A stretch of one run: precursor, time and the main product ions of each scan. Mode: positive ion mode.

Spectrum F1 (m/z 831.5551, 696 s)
strong (>30%): 831.5547
medium (5-30%): 309.2824
weak (<5%): 107.0855 121.1040 133.0874 265.2551 310.2874 311.2839 782.1693 811.5236 811.8443 812.5185 829.5270

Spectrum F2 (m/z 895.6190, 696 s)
strong (>30%): 309.2834
medium (5-30%): 265.2547 310.2860 809.5410 810.0439 810.5411 831.5580 832.0570
weak (<5%): 121.1031 133.0844 311.2919 437.2425 481.2693 481.3575 525.2903 525.3835 569.3193 569.4072 832.5709 853.5721 854.0726 895.6236

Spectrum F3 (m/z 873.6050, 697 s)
strong (>30%): 309.2831
medium (5-30%): 265.2580 310.2869
weak (<5%): 121.1022 133.0875 177.1142 311.2907 481.2781 481.3559 525.2934 657.4660 788.0368 809.5409 810.0449 831.5554 873.6008

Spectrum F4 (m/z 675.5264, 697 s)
strong (>30%): 675.5251
medium (5-30%): 293.2132 321.2430 587.4729
weak (<5%): 211.2079 294.2142 322.2495 323.2564 355.2887 356.2952 377.2722 383.3219 384.3251 409.3329 419.2810 420.2848 425.3350 447.3150 448.3160 449.3306 503.3850 559.4423 560.4442 561.4569 565.4963 588.4788 589.4899 673.5112

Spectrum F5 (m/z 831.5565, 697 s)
strong (>30%): 831.5540
medium (5-30%): 309.2827
weak (<5%): 265.2547 310.2870 437.2347 782.5051 811.5152 811.8530

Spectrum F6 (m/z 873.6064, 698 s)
strong (>30%): 309.2838
medium (5-30%): 265.2559 310.2877 437.2383 787.5322 788.0277 809.5391
weak (<5%): 89.0614 121.1053 133.0868 135.1193 177.1138 247.2462 311.2919 349.1915 481.2724 481.3601 525.2935 569.3184 569.4124 788.5269 810.0404 810.5323 831.5586 832.0483

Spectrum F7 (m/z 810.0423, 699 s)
strong (>30%): 810.0419
medium (5-30%): 309.2817
weak (<5%): 135.1190 265.2638 310.2868 613.4891 639.5018 675.5267 677.5385 752.8251 753.1530 753.8278 767.4842

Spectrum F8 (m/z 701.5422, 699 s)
strong (>30%): 701.5410
medium (5-30%): 293.2135 319.2270 613.4856 699.5273
weak (<5%): 121.1010 184.0812 265.1806 289.1800 294.2169 317.2165 321.2435 365.1124 381.3028 383.3180 409.3358 419.2821 420.2874 431.3257 447.3199 473.3255 585.4629 587.4670 591.5051 614.4930 615.5026 639.5181

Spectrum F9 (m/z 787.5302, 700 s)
strong (>30%): 787.5281
medium (5-30%): 132.1021 309.2849 784.4994 785.5146
weak (<5%): 310.2927 365.1121 615.4681 767.8228 768.1552 784.8594 785.1905 785.6043

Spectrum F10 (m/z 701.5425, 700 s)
strong (>30%): 701.5422
medium (5-30%): 293.2117 419.2827 613.4880
weak (<5%): 253.2198 265.2489 271.2350 294.2174 295.2184 317.2158 319.2260 320.2320 321.2440 365.1119 381.3045 397.3010 409.3351 410.3403 420.2877 421.2906 431.3146 473.3287 577.4582 585.4474 591.5037 614.4963 615.4965 699.5239

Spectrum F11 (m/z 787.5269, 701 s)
strong (>30%): 787.5280
medium (5-30%): 132.1027 309.2840 784.4996 785.5220
weak (<5%): 310.2858 549.4604 767.8224 768.1545 784.8748 785.2061 785.8593 786.0239

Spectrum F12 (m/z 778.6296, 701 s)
strong (>30%): 778.6291
medium (5-30%): 101.0720 309.2799 549.4511 550.4570 775.6024
weak (<5%): 125.0859

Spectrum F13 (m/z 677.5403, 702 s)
strong (>30%): 675.5262 677.5411
medium (5-30%): 293.2119 321.2447 383.3221 421.2986 587.4719 589.4905
weak (<5%): 265.1803 294.2124 295.2267 355.2893 405.3062 419.2814 447.3132 588.4776 590.4870

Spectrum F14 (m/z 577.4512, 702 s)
strong (>30%): 577.4504
medium (5-30%): 327.2604 355.2888 383.3196 411.3520 433.3344 439.3853
weak (<5%): 85.1046 95.0873 127.1141 155.1450 299.2238 321.2017 328.2610 349.2396 356.2974 377.2697 384.3223 405.3048 412.3599 434.3349 440.3824 461.3660 462.3721 575.4197 575.5209

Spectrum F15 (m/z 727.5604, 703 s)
strong (>30%): 727.5588
medium (5-30%): 319.2259 321.2437 447.3139 448.3200 639.5076 725.4801 725.5367
weak (<5%): 175.0351 317.2063 407.3200 435.3497 473.3283 611.4664 637.4794 640.4984 685.4447 724.5217

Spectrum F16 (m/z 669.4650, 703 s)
strong (>30%): 667.1127 667.4584 667.7946 669.4628
medium (5-30%): 355.2883 381.2968 383.3195 549.4940 565.4978 666.7775
weak (<5%): 309.2755 409.7764 667.6774

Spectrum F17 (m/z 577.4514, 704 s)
strong (>30%): 577.4501
medium (5-30%): 327.2573 383.3209 439.3849 461.3657
weak (<5%): 99.0825 127.1129 137.1355 155.1465 183.1757 211.2056 299.2262 300.2303 321.2084 328.2607 349.2406 350.2430 355.2908 356.2959 384.3285 405.3078 406.3134 411.3541 412.3546 433.3374 440.3878 441.3962 462.3690

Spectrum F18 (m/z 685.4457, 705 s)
strong (>30%): 685.4424
medium (5-30%): 683.4443
weak (<5%): 132.0999 135.0067 410.3417 548.4675 683.5244

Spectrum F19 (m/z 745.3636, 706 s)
strong (>30%): 577.4515 578.4567
medium (5-30%): 195.0933 299.2266 579.4559 677.5455 743.5164
weak (<5%): 321.2061 327.2555 411.3499 439.3792 440.3824 462.3669 600.5130 615.4410 675.5285 678.5469

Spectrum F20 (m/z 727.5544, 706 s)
strong (>30%): 685.4437 686.4458 727.5572
medium (5-30%): 319.2306 321.2489 639.5045 687.4476 725.5468
weak (<5%): 409.3365 445.2985 603.4612 685.3311 686.3820

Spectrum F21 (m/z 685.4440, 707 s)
strong (>30%): 685.4438
weak (<5%): 552.3418 553.3481 683.4436

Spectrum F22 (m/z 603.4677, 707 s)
strong (>30%): 603.4673
medium (5-30%): 299.2245 300.2296 321.2027 437.3691 459.3447 465.4000
weak (<5%): 95.0890 99.0839 127.1151 327.2539 383.3168 409.3476 438.3750 466.3962 487.3744 488.3811

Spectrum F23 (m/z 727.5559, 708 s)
strong (>30%): 685.4438 686.4479
medium (5-30%): 687.4490 727.5554
weak (<5%): 319.2294

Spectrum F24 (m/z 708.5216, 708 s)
strong (>30%): 495.2724 551.3334 552.3398 607.3989 608.4017 663.4633 664.4650
medium (5-30%): 439.2055 496.2747 609.4044 665.4653 705.5603
weak (<5%): 132.1039 440.2044 497.2781 553.3372 577.4502 705.4740 708.5236

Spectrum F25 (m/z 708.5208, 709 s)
strong (>30%): 495.2722 496.2751 551.3345 552.3395 607.3997 608.4026 663.4608 664.4643
medium (5-30%): 439.2101 553.3456 609.4011 665.4739 705.5632
weak (<5%): 440.2138 497.2800 577.4494 610.4072 666.4706 706.5637 708.5102

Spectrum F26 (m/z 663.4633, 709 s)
strong (>30%): 439.2083 495.2724 496.2765 551.3352 607.3978
medium (5-30%): 383.1469 440.2135 497.2808 552.3393 553.3459 608.3992 663.4637
weak (<5%): 384.1484 609.4016 661.5409

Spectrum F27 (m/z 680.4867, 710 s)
strong (>30%): 495.2708 551.3343 552.3378 607.3997 608.4026 663.4639 677.5409
medium (5-30%): 383.3217 384.3219 397.3008 407.3173 411.3601 439.2075 440.1862 496.2766 497.2790 575.5133 576.5082 609.4030 664.4676 677.4868 677.7978 678.4175 678.5391

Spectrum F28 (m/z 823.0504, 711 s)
strong (>30%): 823.0515
medium (5-30%): 309.2823
weak (<5%): 310.2867 701.4732 819.5578 820.0767 820.5814

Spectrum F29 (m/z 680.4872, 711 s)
strong (>30%): 677.5404 678.5439
medium (5-30%): 153.1295 295.2253 381.3022 383.3185 405.3034 407.3242 409.3315 421.2903 495.2717 551.3343 552.3386 589.4964 590.4942 607.3895 663.4590 677.4417
weak (<5%): 496.2742

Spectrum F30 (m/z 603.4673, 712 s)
strong (>30%): 603.4662
medium (5-30%): 299.2242 321.2079 409.3378 493.4316
weak (<5%): 83.0878 95.0911 135.1168 137.1355 155.1449 209.1924 247.2489 265.2569 300.2280 322.2101 327.2571 353.2735 355.2893 375.2478 377.2654 410.3391 431.3179 432.3202 494.4377 495.4343 515.4153 516.4208

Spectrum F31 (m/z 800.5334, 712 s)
strong (>30%): 800.5344
medium (5-30%): 309.2815 310.2889
weak (<5%): 563.4655 629.4796 630.4748 729.5676 797.0518 797.5310 798.0587 798.5406

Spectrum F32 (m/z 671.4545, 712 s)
strong (>30%): 603.4659 604.4692
medium (5-30%): 293.2089 299.2254 383.3150 409.3381 419.2836 493.4287 515.4149 587.4698 603.3946 605.4764
weak (<5%): 355.2925 369.3059 381.3040 397.3421 565.4858 669.4294

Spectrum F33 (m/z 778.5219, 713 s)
strong (>30%): 778.5220
medium (5-30%): 309.2815
weak (<5%): 101.0729 195.0942 310.2923 775.1915 775.5284 775.6164 776.0352 776.5446

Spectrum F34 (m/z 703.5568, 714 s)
strong (>30%): 701.5417 703.5562
medium (5-30%): 293.2119 319.2253 383.3211 613.4863 615.5052
weak (<5%): 294.2168 321.2422 384.3206 405.3026 409.3421 411.3498 421.3013 445.2950 447.3094 614.4859 616.5074

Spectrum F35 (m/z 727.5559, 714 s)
strong (>30%): 727.5585
medium (5-30%): 319.2291 321.2424 409.3364 445.2983 447.3181 639.5083 641.5222 685.4427
weak (<5%): 95.0875 291.1978 320.2352 407.3188 410.3373 411.3547 563.4681 589.4846 601.5213 603.4694 640.5145 686.4443 725.5443

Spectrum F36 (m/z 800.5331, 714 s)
strong (>30%): 629.4841 800.5355
medium (5-30%): 309.2823 630.4886
weak (<5%): 310.2817 603.4615 730.5819 734.4991 797.5037 797.6192 797.8563

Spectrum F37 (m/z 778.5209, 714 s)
strong (>30%): 778.5205
medium (5-30%): 309.2821
weak (<5%): 121.1045 149.1368 195.0865 310.2857 776.0369

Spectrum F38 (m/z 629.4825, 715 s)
strong (>30%): 629.4841
medium (5-30%): 327.2578 349.2419 519.4467 541.4249 563.4733
weak (<5%): 109.1041 183.1814 328.2571 407.3158 429.3016 520.4504 542.4280

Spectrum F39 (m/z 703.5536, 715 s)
strong (>30%): 701.5409 703.5560
medium (5-30%): 293.2131 319.2299 383.3216 613.4853 615.5010
weak (<5%): 320.2314 321.2421 409.3380 419.2831 421.2960 445.2986 447.3046 614.4904 616.5037

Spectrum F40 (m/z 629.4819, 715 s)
strong (>30%): 629.4841
medium (5-30%): 327.2590 407.3221 519.4512 563.4727
weak (<5%): 349.2373 429.3059 541.4246

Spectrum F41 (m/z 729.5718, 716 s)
strong (>30%): 727.5554 729.5710
medium (5-30%): 309.2821 319.2304 321.2426 409.3400 603.4620 639.5018 641.5215 685.4420
weak (<5%): 291.1920 317.2148 320.2349 322.2493 431.3237 445.2986 447.3112 604.4828 617.5276 619.5392 642.5070 686.4559 726.4996

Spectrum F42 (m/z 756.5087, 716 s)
strong (>30%): 756.5082
medium (5-30%): 309.2826
weak (<5%): 310.2861 311.2852 578.6001 589.4890 590.4939 629.4827 753.5806 753.6556 754.0341 754.5312

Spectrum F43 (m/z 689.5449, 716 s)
strong (>30%): 686.4598 686.8022 687.1388 687.4720 689.5428
medium (5-30%): 307.2272 321.2443 601.4871 629.4835 630.4894 686.1304 687.8073
weak (<5%): 293.2083 369.3039 411.3474 447.3065 563.4872 602.4934 603.4847 631.4915 671.1216

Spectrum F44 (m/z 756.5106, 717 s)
strong (>30%): 756.5075
medium (5-30%): 309.2819
weak (<5%): 95.0896 109.1018 238.2577 265.2529 310.2867 317.2091 578.5901 589.4863 590.4868 591.4641 596.6010 629.4720 630.4883 689.5386 691.5504 701.5411 753.5756 754.5780

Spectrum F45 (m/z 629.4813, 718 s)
strong (>30%): 563.4703 629.4823
medium (5-30%): 407.3261 519.4463 520.4561 564.4755
weak (<5%): 327.2615 347.2227

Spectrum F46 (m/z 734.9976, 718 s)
strong (>30%): 734.9970
medium (5-30%): 309.2825
weak (<5%): 310.2864 563.4803 564.4785 731.5813 732.6005

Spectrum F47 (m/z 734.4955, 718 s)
strong (>30%): 734.4944
medium (5-30%): 309.2830
weak (<5%): 310.2857 563.4670 564.4741 730.5768 731.5778 732.0208 732.5098 732.5745

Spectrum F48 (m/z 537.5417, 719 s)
strong (>30%): 282.2817
medium (5-30%): 281.2985 283.2857 299.3082 300.3131
weak (<5%): 537.5417

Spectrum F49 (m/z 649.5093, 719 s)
strong (>30%): 649.5105
medium (5-30%): 155.0698 183.1766 299.2209 327.2558 393.2637 449.3351 495.4464 496.4455 517.4300 523.4769 647.4873
weak (<5%): 355.2890 518.4355

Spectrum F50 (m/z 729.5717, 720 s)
strong (>30%): 309.2821 727.5587 729.5732
medium (5-30%): 265.2529 310.2833 317.2120 319.2288 447.3133 563.4708 685.4419
weak (<5%): 95.0879 97.1032 121.1048 135.1181 311.2848 320.2302 321.2434 409.3358 411.3481 445.2971 473.3337 564.4778 613.4808 639.5059 641.5117 686.4279 726.5206 727.9744

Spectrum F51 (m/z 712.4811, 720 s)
strong (>30%): 712.4813
medium (5-30%): 309.2812
weak (<5%): 265.2613 310.2867 319.2304 397.3420 599.4675

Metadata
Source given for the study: food fermentation metagenome
MS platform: maXis
Preparation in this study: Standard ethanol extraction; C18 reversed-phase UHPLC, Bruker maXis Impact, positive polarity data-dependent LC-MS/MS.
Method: maXis Impact, C18 RP-UHPLC, positive mode LC-MS/MS
Extract: ethanol
Study: GFOP - Food - Plate4 fermented
